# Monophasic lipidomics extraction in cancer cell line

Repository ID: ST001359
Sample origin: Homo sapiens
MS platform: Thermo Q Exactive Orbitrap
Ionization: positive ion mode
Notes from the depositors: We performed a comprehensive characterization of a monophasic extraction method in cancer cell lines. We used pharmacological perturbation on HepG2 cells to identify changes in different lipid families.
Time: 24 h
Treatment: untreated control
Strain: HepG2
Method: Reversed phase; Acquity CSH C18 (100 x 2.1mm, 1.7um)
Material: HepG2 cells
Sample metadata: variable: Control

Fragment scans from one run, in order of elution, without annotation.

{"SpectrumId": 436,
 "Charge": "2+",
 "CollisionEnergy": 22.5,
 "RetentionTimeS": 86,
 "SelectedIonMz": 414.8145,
 "Mz": [174.8957, 88.1123, 316.8364, 298.8254, 196.8780, 91.2342, 701.2050, 508.5067, 258.3019, 258.5277, 171.4997, 681.3289, 256.8909, 294.1339, 133.7630, 397.3120, 445.0026, 406.3435, 93.4649, 102.2709, 63.4874, 74.0686, 68.2435, 299.8034, 151.1345],
 "int": [1000, 462, 371, 274, 255, 210, 94, 78, 78, 76, 75, 75, 75, 74, 70, 69, 67, 62, 62, 60, 60, 59, 58, 58, 58]}

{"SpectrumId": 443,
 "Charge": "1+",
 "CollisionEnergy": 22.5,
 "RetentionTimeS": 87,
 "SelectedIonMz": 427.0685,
 "Mz": [88.1120, 427.0662, 257.9894, 207.1046, 101.9763],
 "int": [1000, 405, 282, 234, 224]}

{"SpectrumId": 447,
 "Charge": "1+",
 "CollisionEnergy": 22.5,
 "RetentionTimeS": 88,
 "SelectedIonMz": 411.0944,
 "Mz": [411.0934, 91.2357, 91.2311, 158.3023, 181.3685, 152.9625, 69.4907, 55.6975, 59.8020, 52.7993],
 "int": [1000, 32, 20, 19, 18, 17, 17, 17, 16, 15]}

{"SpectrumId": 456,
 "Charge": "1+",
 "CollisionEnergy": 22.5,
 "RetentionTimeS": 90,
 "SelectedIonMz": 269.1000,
 "Mz": [269.0993, 116.1433, 101.8962],
 "int": [1000, 268, 12]}

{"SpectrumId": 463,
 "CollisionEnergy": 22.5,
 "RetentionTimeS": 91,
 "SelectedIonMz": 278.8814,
 "Mz": [149.0234, 180.9038, 57.0702, 205.0858],
 "int": [1000, 67, 53, 38]}

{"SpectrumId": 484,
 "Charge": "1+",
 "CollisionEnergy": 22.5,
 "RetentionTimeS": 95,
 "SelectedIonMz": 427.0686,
 "Mz": [88.1121, 427.0676, 121.1459, 52.9723],
 "int": [1000, 218, 171, 154]}

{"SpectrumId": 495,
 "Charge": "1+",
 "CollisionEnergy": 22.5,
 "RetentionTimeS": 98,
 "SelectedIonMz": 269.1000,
 "Mz": [269.0993, 116.1433, 130.1579, 196.1059, 53.9333],
 "int": [1000, 230, 13, 12, 8]}

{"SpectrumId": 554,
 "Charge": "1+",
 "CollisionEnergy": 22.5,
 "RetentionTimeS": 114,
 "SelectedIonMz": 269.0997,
 "Mz": [269.0992, 116.1434, 138.8966, 251.2009, 66.0092, 87.1143, 88.0313, 59.9704],
 "int": [1000, 187, 11, 10, 10, 9, 9, 8]}

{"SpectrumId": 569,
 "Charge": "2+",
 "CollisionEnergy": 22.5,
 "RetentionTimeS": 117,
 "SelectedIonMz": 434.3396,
 "Mz": [434.3388, 91.2336, 124.9998, 392.8196, 374.8098, 290.2204, 294.8456, 523.9623, 272.2115, 182.4891, 210.5620, 163.0109, 86.0963, 88.0219, 392.4829, 68.2466, 97.5077, 69.3770, 69.0698],
 "int": [1000, 72, 36, 35, 33, 32, 24, 21, 18, 18, 18, 18, 17, 17, 16, 15, 14, 14, 13]}

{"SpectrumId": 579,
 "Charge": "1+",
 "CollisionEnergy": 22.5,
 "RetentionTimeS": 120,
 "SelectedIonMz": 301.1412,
 "Mz": [301.1403, 284.1787],
 "int": [1000, 30]}

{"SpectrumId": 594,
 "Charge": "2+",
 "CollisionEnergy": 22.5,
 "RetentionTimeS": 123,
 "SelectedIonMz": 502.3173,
 "Mz": [133.1011, 189.1121, 171.1015, 149.0963, 459.2496, 88.1121, 153.0913, 485.2893, 91.2345, 337.2012, 111.0807, 441.2345],
 "int": [1000, 340, 229, 229, 113, 83, 73, 73, 67, 65, 30, 21]}

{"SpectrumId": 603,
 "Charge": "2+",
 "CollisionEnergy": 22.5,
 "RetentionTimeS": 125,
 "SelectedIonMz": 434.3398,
 "Mz": [434.3392, 91.2340, 374.8101, 86.0966, 88.1124, 392.8193, 412.5594, 125.0002, 733.2748, 283.8292, 687.5617, 467.2129, 253.4619, 276.1387, 84.3099, 173.3269, 76.8723, 67.6804],
 "int": [1000, 145, 47, 33, 33, 30, 28, 28, 27, 26, 26, 24, 22, 22, 21, 21, 20, 19]}
